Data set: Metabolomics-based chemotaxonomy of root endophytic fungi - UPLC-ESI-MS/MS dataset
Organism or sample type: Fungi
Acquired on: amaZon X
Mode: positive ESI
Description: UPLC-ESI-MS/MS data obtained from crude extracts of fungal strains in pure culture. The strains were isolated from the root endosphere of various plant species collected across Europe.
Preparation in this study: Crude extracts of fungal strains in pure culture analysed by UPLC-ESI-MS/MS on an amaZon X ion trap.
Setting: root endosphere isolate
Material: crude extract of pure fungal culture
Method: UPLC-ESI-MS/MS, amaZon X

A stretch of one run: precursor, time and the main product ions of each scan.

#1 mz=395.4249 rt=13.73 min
199.1554;0.051 / 211.1357;0.058 / 241.1453;0.100 / 251.1650;0.284 / 253.2178;0.109 / 265.1582;0.052 / 268.1793;0.070 / 269.1857;0.444 / 270.1760;0.089 / 271.2350;0.120 / 283.2396;0.092 / 293.1760;0.323 / 294.2540;0.059 / 297.2046;0.074 / 307.2507;0.161 / 311.1763;1.000 / 312.2227;0.197 / 325.2055;0.151 / 326.2206;0.053 / 335.2481;0.078 / 377.2835;0.797 / 378.3023;0.238

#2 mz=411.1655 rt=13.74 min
161.1411;0.143 / 187.1713;0.124 / 191.0997;0.135 / 231.0991;0.196 / 241.1257;0.125 / 245.1434;0.129 / 267.1761;0.245 / 269.1784;0.489 / 270.1914;0.133 / 271.1298;0.240 / 284.2010;0.170 / 285.1505;0.846 / 286.1628;0.221 / 287.2050;1.000 / 288.1771;0.188 / 309.2136;0.267 / 323.2639;0.127 / 341.2021;0.575 / 353.2476;0.343 / 381.2415;0.251 / 393.2539;0.605 / 394.2300;0.172

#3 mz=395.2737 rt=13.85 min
227.1804;0.091 / 241.2034;0.085 / 251.1501;0.340 / 253.1606;0.082 / 267.1192;0.097 / 268.1959;0.284 / 269.2168;0.511 / 270.1949;0.117 / 271.1813;0.156 / 283.2426;0.119 / 293.1884;0.311 / 295.2450;0.081 / 297.2126;0.130 / 307.2045;0.095 / 311.1996;1.000 / 312.2025;0.102 / 325.2169;0.174 / 335.2781;0.203 / 375.4306;0.081 / 376.2722;0.110 / 377.3000;0.983 / 378.2874;0.269

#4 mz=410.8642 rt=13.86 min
133.1268;0.067 / 189.0574;0.154 / 217.1007;0.075 / 229.1252;0.064 / 243.1309;0.070 / 257.1539;0.113 / 267.1533;0.089 / 269.1433;0.084 / 283.1314;0.267 / 284.1457;0.148 / 285.1223;1.000 / 286.1300;0.173 / 287.1636;0.065 / 295.0754;0.060 / 311.2910;0.064 / 321.1491;0.064 / 339.1994;0.281 / 340.1611;0.063 / 391.2833;0.253 / 392.3670;0.105 / 393.2826;0.137 / 394.3543;0.096

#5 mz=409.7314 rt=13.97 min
173.1703;0.098 / 189.1826;0.127 / 190.0862;0.114 / 195.1204;0.128 / 229.1556;0.175 / 241.0909;0.114 / 265.2012;0.099 / 267.2039;0.194 / 269.2046;0.155 / 283.1666;0.455 / 284.2422;0.212 / 285.1620;0.494 / 286.1933;0.178 / 287.1328;0.111 / 311.1018;0.138 / 325.1443;0.144 / 339.1589;0.239 / 363.1596;0.166 / 381.2204;0.110 / 391.2556;1.000 / 392.3018;0.268 / 393.2246;0.181

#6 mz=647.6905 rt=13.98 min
235.0664;0.101 / 273.0732;0.033 / 291.0721;0.078 / 329.1968;0.117 / 330.2499;0.032 / 347.1727;0.102 / 385.1978;0.300 / 386.2233;0.088 / 423.1753;0.041 / 441.2711;1.000 / 442.2478;0.222 / 535.3162;0.080 / 591.3085;0.416 / 592.3251;0.176 / 593.2697;0.044 / 645.4484;0.086

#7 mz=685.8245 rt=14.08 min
393.4285;0.140 / 425.1471;0.111 / 429.0185;0.330 / 431.0761;0.151 / 515.2339;0.171 / 550.2717;0.131 / 626.4449;0.160 / 639.8374;0.120 / 640.3022;1.000 / 641.4226;0.339 / 642.3069;0.279 / 651.3443;0.167 / 663.8630;0.140 / 666.3421;0.143 / 668.3476;0.173 / 669.1147;0.209 / 669.6782;0.137 / 675.3218;0.114 / 675.7549;0.162 / 676.2511;0.186 / 683.6582;0.150 / 684.3033;0.221

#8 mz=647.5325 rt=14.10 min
235.0660;0.072 / 273.1213;0.057 / 291.1420;0.111 / 329.1568;0.188 / 330.1529;0.053 / 347.1528;0.096 / 367.1791;0.034 / 385.1796;0.353 / 386.2396;0.085 / 423.1840;0.047 / 441.2789;1.000 / 442.2985;0.385 / 467.3247;0.033 / 527.2919;0.070 / 528.4780;0.040 / 535.2994;0.045 / 591.3584;0.507 / 592.3781;0.110 / 593.3230;0.052 / 607.1432;0.032 / 629.3874;0.031 / 645.3979;0.247

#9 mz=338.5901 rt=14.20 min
109.1221;0.045 / 111.1455;0.068 / 121.1576;0.054 / 125.1670;0.069 / 135.1022;0.098 / 137.0984;0.067 / 149.1329;0.108 / 163.1582;0.113 / 177.1583;0.076 / 184.1579;0.044 / 191.0958;0.077 / 193.1657;0.048 / 205.1050;0.045 / 219.1574;0.073 / 226.1736;0.051 / 240.2190;0.042 / 268.2232;0.091 / 282.3167;0.049 / 303.3019;0.893 / 304.2989;0.232 / 321.2717;1.000 / 322.3209;0.203

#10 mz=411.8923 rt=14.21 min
171.0632;0.031 / 173.1211;0.047 / 175.0995;0.036 / 201.1489;0.032 / 251.1819;0.038 / 267.1791;0.063 / 268.1255;0.127 / 269.2448;0.075 / 283.1782;0.054 / 287.1395;0.035 / 301.0400;0.032 / 309.1205;0.048 / 323.1839;0.038 / 335.2402;0.110 / 393.2713;1.000 / 394.2906;0.290 / 395.1477;0.045 / 395.3411;0.032

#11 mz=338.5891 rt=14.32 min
109.1505;0.050 / 121.1178;0.064 / 125.1235;0.069 / 135.1628;0.068 / 139.1539;0.050 / 149.1705;0.123 / 163.1564;0.095 / 177.2075;0.080 / 191.0429;0.050 / 198.2357;0.048 / 205.0800;0.046 / 219.2282;0.046 / 226.2344;0.050 / 233.2651;0.052 / 240.2311;0.177 / 254.2407;0.074 / 268.2643;0.063 / 282.3164;0.081 / 303.2925;0.886 / 304.2693;0.180 / 321.2917;1.000 / 322.3238;0.200

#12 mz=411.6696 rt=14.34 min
162.2038;0.059 / 190.0402;0.074 / 201.1138;0.065 / 213.1118;0.058 / 217.1116;0.055 / 231.1516;0.065 / 267.1443;0.075 / 269.1731;0.131 / 271.2216;0.070 / 283.2104;0.170 / 284.2335;0.059 / 285.0917;0.087 / 287.1389;0.104 / 299.1640;0.050 / 301.1259;0.206 / 309.1758;0.107 / 313.1941;0.085 / 341.2541;0.119 / 392.2016;0.050 / 393.3112;1.000 / 394.3073;0.356 / 395.2391;0.070
